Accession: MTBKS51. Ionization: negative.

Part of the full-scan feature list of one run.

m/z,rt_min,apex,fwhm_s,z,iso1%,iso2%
103.925,0.04,1.2e1,5,-,-,-
146.938,0.06,1.2e1,3,-,-,-
210.952,0.08,6.1e0,4,-,-,-
178.978,0.08,1.4e1,3,-,-,-
152.903,0.09,7.1e0,4,-,-,-
145.931,0.10,9.0e0,7,-,-,-
195.910,0.12,3.0e0,5,-,-,-
190.929,0.13,1.9e1,8,-,-,-
379.785,0.13,6.1e0,3,-,-,-
128.930,0.13,3.0e0,5,-,-,-
173.877,0.14,1.5e1,5,-,-,-
178.985,0.14,1.1e1,5,-,-,-
262.861,0.14,1.1e1,4,-,-,-
162.982,0.15,1.6e1,10,-,-,-
777.616,0.15,4.1e0,3,-,-,-
206.920,0.15,3.0e0,4,-,-,-
160.892,0.16,1.1e1,6,-,-,-
125.880,0.17,3.0e0,4,-,-,-
116.929,0.18,2.0e1,11,-,-,-
134.990,0.18,1.7e1,9,-,-,-
132.911,0.18,3.0e0,4,-,-,-
159.891,0.19,8.1e0,4,-,-,-
100.939,0.19,3.0e0,5,-,-,-
343.802,0.19,2.0e0,4,-,-,-
270.866,0.19,6.1e0,3,-,-,-
440.846,0.19,3.0e0,3,-,-,-
677.650,0.19,2.0e0,4,-,-,-
118.993,0.20,7.6e0,3,-,-,-
134.986,0.23,1.1e1,3,-,-,-
128.929,0.24,5.1e0,5,-,-,-
112.983,0.24,3.0e0,3,-,-,-
263.857,0.25,8.1e0,4,-,-,-
217.863,0.25,8.1e0,4,-,-,-
103.920,0.27,1.2e1,3,-,-,-
136.917,0.27,6.1e0,3,-,-,-
126.885,0.27,2.0e0,4,-,-,-
101.942,0.29,5.1e0,6,-,-,-
134.870,0.30,6.8e0,6,-,-,-
206.920,0.30,4.1e0,3,-,-,-
115.922,0.31,4.1e0,9,-,-,-
194.902,0.31,2.0e0,5,-,-,-
162.984,0.33,1.7e1,6,-,-,-
186.876,0.36,3.0e0,5,-,-,-
572.738,0.36,3.0e0,3,-,-,-
206.978,0.36,2.4e1,9,-,-,-
334.791,0.36,4.1e0,4,-,-,-
136.908,0.37,5.1e0,9,-,-,-
263.866,0.38,1.1e1,3,-,-,-
117.924,0.38,4.1e0,3,-,-,-
130.895,0.38,4.1e0,3,-,-,-
475.815,0.38,3.0e0,3,-,-,-
161.896,0.39,5.5e0,4,-,-,-
116.931,0.40,1.7e1,11,-,-,-
178.978,0.40,1.1e1,4,-,-,-
103.920,0.40,1.0e1,6,-,-,-
125.883,0.40,3.0e0,5,-,-,-
145.930,0.41,9.1e0,4,-,-,-
158.892,0.41,6.1e0,4,-,-,-
150.913,0.41,5.1e0,4,-,-,-
134.986,0.41,1.9e1,3,-,-,-
183.013,0.41,1.5e1,5,-,-,-
177.921,0.41,5.1e0,3,-,-,-
112.989,0.42,7.1e0,5,-,-,-
233.886,0.42,3.3e0,5,-,-,-
117.930,0.44,7.1e0,2,-,-,-
156.894,0.44,7.1e0,6,-,-,-
469.784,0.44,7.1e0,7,-,-,-
136.914,0.45,5.1e0,6,-,-,-
180.844,0.45,3.0e0,4,-,-,-
101.943,0.46,5.1e0,7,-,-,-
135.908,0.46,2.0e0,3,-,-,-
159.892,0.47,8.1e0,7,-,-,-
134.867,0.47,5.1e0,8,-,-,-
129.938,0.50,2.0e0,4,-,-,-
160.900,0.52,8.1e0,7,-,-,-
334.789,0.52,2.0e0,3,-,-,-
101.950,0.52,5.1e0,4,-,-,-
129.878,0.53,7.1e0,2,-,-,-
235.931,0.53,4.1e0,4,-,-,-
151.921,0.53,4.1e0,5,-,-,-
114.942,0.53,3.0e0,3,-,-,-
467.773,0.53,2.0e0,3,-,-,-
158.896,0.54,4.1e0,6,-,-,-
190.931,0.55,1.9e1,11,-,-,-
162.986,0.55,1.2e1,3,-,-,-
117.934,0.55,2.0e0,3,-,-,-
183.015,0.56,1.7e1,3,-,-,-
103.922,0.57,1.2e1,5,-,-,-
162.899,0.57,1.1e1,2,-,-,-
178.979,0.57,1.2e1,5,-,-,-
620.003,0.57,4.1e0,5,-,-,-
162.979,0.59,1.6e1,6,-,-,-
134.986,0.59,1.4e1,4,-,-,-
125.870,0.59,4.1e0,4,-,-,-
173.874,0.60,1.7e1,5,-,-,-
307.871,0.60,6.1e0,6,-,-,-
162.986,0.63,1.8e1,5,-,-,-
116.929,0.64,1.6e1,9,-,-,-
105.941,0.64,4.1e0,4,-,-,-
210.949,0.65,7.1e0,3,-,-,-
166.912,0.65,3.0e0,4,-,-,-
177.917,0.65,2.0e0,4,-,-,-
178.980,0.67,2.0e1,3,-,-,-
134.992,0.67,1.5e1,3,-,-,-
118.994,0.67,1.4e1,12,-,-,-
792.783,0.70,3.0e1,2,-,-,-
763.816,0.71,4.5e1,3,-,-,-
729.876,0.71,4.4e1,3,-,-,-
102.989,0.71,2.9e1,4,-,-,-
1030.721,0.71,1.6e1,3,-,-,-
419.892,0.72,4.1e1,2,-,-,-
556.864,0.72,3.5e1,3,-,-,-
622.850,0.72,1.0e1,2,-,-,-
116.988,0.73,5.6e1,4,-,-,-
662.836,0.73,4.7e1,3,-,-,-
536.866,0.73,2.3e1,3,-,-,-
558.859,0.74,3.3e1,3,-,-,-
107.994,0.87,5.4e1,5,-,-,-
124.985,0.87,3.5e1,4,-,-,-
129.017,0.87,2.1e1,4,-,-,-
299.032,0.90,2.4e1,3,-,-,-
135.029,0.91,5.3e1,3,-,-,-
323.034,0.96,5.2e1,11,-,-,-
526.913,0.96,5.1e1,12,-,-,-
893.020,0.97,5.5e1,4,-,-,-
245.048,0.97,4.7e1,4,-,-,-
497.965,0.97,3.2e1,4,-,-,-
625.903,0.98,2.4e1,4,-,-,-
1062.883,0.99,4.6e1,7,-,-,-
162.939,0.99,3.8e1,3,-,-,-
129.018,0.99,2.3e1,5,-,-,-
650.867,1.00,4.2e1,5,-,-,-
648.896,1.00,3.8e1,4,-,-,-
1064.859,1.00,2.1e1,6,-,-,-
685.840,1.01,5.7e1,6,-,-,-
362.717,1.01,5.2e1,7,-,-,-
142.998,1.01,4.8e1,4,-,-,-
514.959,1.01,3.9e1,5,-,-,-
700.803,1.02,3.3e1,7,-,-,-
135.029,1.02,1.5e1,4,-,-,-
662.849,1.03,4.2e1,6,-,-,-
491.983,1.03,3.9e1,8,-,-,-
617.956,1.03,2.8e1,5,-,-,-
492.994,1.03,2.1e1,8,-,-,-
284.905,1.03,1.4e1,4,-,-,-
173.012,1.04,2.8e1,7,-,-,-
1017.988,1.04,2.7e1,4,-,-,-
167.885,1.04,1.7e1,5,-,-,-
247.844,1.05,5.1e1,8,-,-,-
286.810,1.05,4.3e1,4,-,-,-
101.026,1.05,1.5e1,4,-,-,-
145.016,1.05,1.4e1,13,-,-,-
346.815,1.06,2.4e1,6,-,-,-
209.067,1.07,4.3e1,6,-,-,-
342.115,1.07,3.6e1,3,-,-,-
568.043,1.07,1.7e1,7,-,-,-
725.865,1.08,9.1e0,4,-,-,-
1206.019,1.09,2.2e1,4,-,-,-
535.040,1.10,3.9e1,5,-,-,-
564.865,1.11,3.0e1,3,-,-,-
775.063,1.11,2.4e1,7,-,-,-
112.988,1.11,2.4e1,8,-,-,-
633.914,1.11,1.3e1,4,-,-,-
239.907,1.11,1.1e1,5,-,-,-
590.020,1.12,3.3e1,4,-,-,-
585.974,1.12,2.5e1,5,-,-,-
611.153,1.12,9.7e0,3,-,-,-
533.931,1.13,9.1e0,4,-,-,-
286.806,1.13,2.9e1,5,-,-,-
601.127,1.14,2.9e1,8,-,-,-
179.053,1.14,2.0e1,5,-,-,-
134.018,1.14,1.1e1,6,-,-,-
176.038,1.14,6.7e0,4,-,-,-
111.009,1.16,1.1e1,5,-,-,-
567.044,1.18,1.4e1,3,-,-,-
457.960,1.18,3.1e1,4,-,-,-
651.116,1.18,1.5e1,5,-,-,-
441.998,1.19,2.9e1,6,-,-,-
128.035,1.19,2.9e1,9,-,-,-
288.064,1.19,2.5e1,3,-,-,-
200.945,1.20,9.1e0,3,-,-,-
102.950,1.20,7.1e0,10,-,-,-
210.094,1.21,2.4e1,4,-,-,-
146.049,1.21,1.8e1,3,-,-,-
116.009,1.21,1.2e1,5,-,-,-
403.968,1.22,4.2e1,4,-,-,-
417.952,1.22,3.7e1,5,-,-,-
129.019,1.22,2.0e1,12,-,-,-
143.000,1.23,5.9e1,14,-,-,-
323.030,1.23,2.5e1,7,-,-,-
328.057,1.23,1.4e1,3,-,-,-
325.908,1.23,2.6e1,4,-,-,-
173.008,1.23,2.3e1,9,-,-,-
346.032,1.23,2.3e1,5,-,-,-
143.046,1.23,2.0e1,4,-,-,-
160.005,1.23,1.7e1,6,-,-,-
177.039,1.23,1.6e1,4,-,-,-
188.999,1.23,9.1e0,4,-,-,-
401.951,1.24,4.9e1,4,-,-,-
112.989,1.24,2.6e1,10,-,-,-
